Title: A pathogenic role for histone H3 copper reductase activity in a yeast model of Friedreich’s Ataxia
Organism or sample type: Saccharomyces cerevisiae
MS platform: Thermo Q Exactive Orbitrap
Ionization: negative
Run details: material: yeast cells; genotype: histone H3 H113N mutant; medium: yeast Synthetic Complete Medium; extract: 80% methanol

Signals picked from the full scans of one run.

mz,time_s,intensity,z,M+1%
252.0545,410,6.5e5,-,-
203.0530,410,6.4e5,-,-
181.0949,410,6.1e5,-,-
170.9959,410,5.8e5,-,-
392.1596,410,5.4e5,1,20
279.0486,410,5.2e5,-,-
181.1344,410,4.7e5,-,-
332.1251,410,4.1e5,-,-
472.1664,410,4.0e5,-,-
139.0059,410,4.0e5,-,-
494.5946,410,3.6e5,-,-
208.0278,410,3.5e5,-,-
405.1066,410,3.2e5,-,-
439.0247,410,3.2e5,-,-
287.0342,410,3.0e5,-,-
181.0871,410,3.0e5,-,-
359.1129,410,2.8e5,-,-
197.0922,410,2.6e5,-,-
183.9666,410,2.5e5,-,-
121.0394,410,2.4e5,-,-
181.0572,410,2.4e5,-,-
419.2032,410,2.2e5,-,-
128.9958,410,1.8e5,-,-
116.9274,410,1.7e5,-,-
264.0545,410,1.5e5,-,-
321.0857,410,1.5e5,-,-
385.1331,410,1.5e5,-,-
280.9968,410,1.3e5,-,-
176.0193,410,1.3e5,-,-
92.7844,410,1.1e5,-,-
157.0609,410,1.1e5,-,-
359.1027,410,1.0e5,-,-
407.1667,410,9.3e4,-,-
185.9637,410,9.1e4,-,-
128.0392,410,8.9e4,-,-
115.0752,410,8.7e4,-,-
303.0653,410,6.3e4,-,-
181.0965,413,1.1e6,-,-
462.1827,413,7.3e5,-,-
336.1411,413,6.7e5,-,-
192.0507,413,6.1e5,-,-
181.0816,413,5.0e5,-,-
385.1462,413,4.1e5,-,-
103.9976,413,4.1e5,-,-
233.0774,413,2.2e5,-,-
513.6338,413,2.2e5,-,-
301.1879,413,1.9e5,-,-
322.0865,413,1.9e5,-,-
470.1685,413,1.6e5,-,-
361.0988,413,1.5e5,-,-
368.1571,413,1.4e5,-,-
141.0657,413,1.2e5,-,-
289.0682,413,1.0e5,-,-
399.1312,416,1.1e6,-,-
80.9639,416,8.6e5,-,-
347.1191,416,7.3e5,-,-
355.1054,416,6.7e5,-,-
330.0608,416,6.0e5,-,-
343.0880,416,2.8e5,-,-
415.1573,416,2.4e5,-,-
398.1342,416,2.3e5,-,-
237.0912,416,1.2e5,-,-
253.0463,416,1.0e5,-,-
289.1149,416,1.0e5,-,-
369.0841,416,9.0e4,-,-
136.9903,416,8.6e4,-,-
166.9741,419,1.1e6,-,-
429.1413,419,1.0e6,-,-
188.0556,419,1.0e6,-,-
209.0660,419,8.0e5,-,-
320.0919,419,5.8e5,-,-
217.0824,419,5.7e5,-,-
237.0612,419,4.5e5,-,-
346.0556,419,3.2e5,-,-
447.1729,419,3.1e5,-,-
355.1358,419,3.0e5,-,-
428.1450,419,2.2e5,-,-
171.0400,419,2.2e5,-,-
351.1407,419,2.2e5,-,-
191.0481,419,1.6e5,-,-
221.0662,419,1.4e5,-,-
348.0870,422,1.6e6,-,-
144.0053,422,1.6e6,-,-
328.1247,422,1.4e6,1,13
118.0829,422,1.3e6,-,-
358.1353,422,1.1e6,-,-
71.0125,422,1.0e6,-,-
368.1236,422,9.5e5,-,-
262.0567,422,7.3e5,-,-
118.0566,422,6.6e5,-,-
179.0189,422,5.2e5,-,-
259.1047,422,4.8e5,-,-
329.1385,422,2.9e5,-,-
377.1135,422,2.9e5,-,-
318.1092,422,2.7e5,-,-
264.0182,422,2.4e5,-,-
142.9974,422,2.1e5,-,-
182.9876,422,1.9e5,-,-
298.0779,422,1.8e5,-,-
302.1469,422,1.5e5,-,-
167.0568,422,1.4e5,-,-
289.1041,425,1.5e6,-,-
98.9656,425,1.3e6,-,-
119.0467,425,1.3e6,-,-
250.0930,425,8.6e5,-,-
321.0488,425,8.3e5,-,-
239.0769,425,8.2e5,-,-
217.0649,425,7.8e5,-,-
154.0266,425,5.2e5,-,-
216.9925,425,4.6e5,-,-
246.0569,425,3.8e5,-,-
305.1037,425,3.6e5,-,-
412.1177,425,3.4e5,-,-
427.1252,425,3.3e5,-,-
216.1346,425,3.3e5,-,-
298.0607,425,2.4e5,-,-
212.0745,425,2.0e5,-,-
111.0076,425,1.9e5,-,-
140.0341,425,1.1e5,-,-
118.0389,427,1.2e6,-,-
190.0381,427,1.1e6,-,-
331.5550,427,9.5e5,2,31
118.0533,427,8.5e5,-,-
118.0675,427,6.8e5,-,-
172.0717,427,5.6e5,-,-
304.0596,427,5.4e5,-,-
118.0409,427,4.4e5,-,-
73.7920,427,4.3e5,-,-
354.0709,427,2.5e5,-,-
341.0724,427,2.1e5,-,-
284.2675,427,1.5e5,-,-
227.2012,427,1.3e5,-,-
346.1255,430,3.8e5,-,-
433.1588,430,2.6e5,-,-
219.1749,430,1.7e5,-,-
226.0830,430,1.3e5,-,-
387.2247,430,1.3e5,-,-
369.1096,430,1.0e5,-,-
394.1464,433,1.2e6,-,-
347.1028,433,6.2e5,-,-
176.0434,433,5.9e5,-,-
228.0638,433,4.1e5,-,-
275.0883,433,3.0e5,-,-
197.0214,433,2.9e5,-,-
136.0505,436,1.2e6,-,-
365.1499,436,1.2e6,1,36
115.0024,436,8.9e5,-,-
520.1202,436,8.2e5,-,-
93.0442,436,6.7e5,-,-
124.9997,436,4.8e5,-,-
179.0802,436,4.7e5,-,-
367.0463,436,3.9e5,-,-
108.0554,436,3.4e5,-,-
80.0361,436,3.3e5,-,-
178.0497,436,3.0e5,-,-
378.0972,436,2.4e5,-,-
89.0129,436,1.8e5,-,-
81.0442,436,1.1e5,-,-
369.1300,439,1.5e6,1,20
154.0715,439,1.4e6,-,-
154.0490,439,1.3e6,-,-
154.0869,439,1.3e6,-,-
331.1134,439,1.2e6,-,-
179.0275,439,6.7e5,-,-
330.1301,439,6.1e5,-,-
302.1006,439,5.6e5,-,-
333.9650,439,5.1e5,-,-
88.0459,439,3.6e5,-,-
334.1524,439,3.0e5,-,-
256.0952,439,2.5e5,-,-
206.0663,439,2.4e5,-,-
142.0863,439,1.5e5,-,-
288.1200,441,1.5e6,-,-
88.0481,441,1.2e6,-,-
365.0510,441,1.2e6,-,-
436.1585,441,1.1e6,-,-
88.0424,441,8.6e5,-,-
154.0755,441,8.3e5,-,-
154.0328,441,7.3e5,-,-
88.0616,441,5.8e5,-,-
89.0321,441,4.4e5,-,-
242.0795,441,4.2e5,-,-
72.9918,441,3.8e5,-,-
179.1190,441,3.7e5,-,-
328.1166,441,3.3e5,-,-
83.5316,441,2.8e5,-,-
147.0287,441,2.7e5,-,-
359.1946,441,2.5e5,-,-
119.0487,441,2.2e5,-,-
101.0340,441,2.1e5,-,-
364.1354,441,1.9e5,-,-
157.1224,441,1.9e5,-,-
71.0189,441,1.6e5,-,-
113.0554,441,1.4e5,-,-
218.0775,444,1.4e6,-,-
125.0232,444,1.3e6,-,-
242.0514,444,1.3e6,-,-
300.0758,444,9.7e5,-,-
299.0986,444,8.7e5,-,-
120.0112,444,8.1e5,-,-
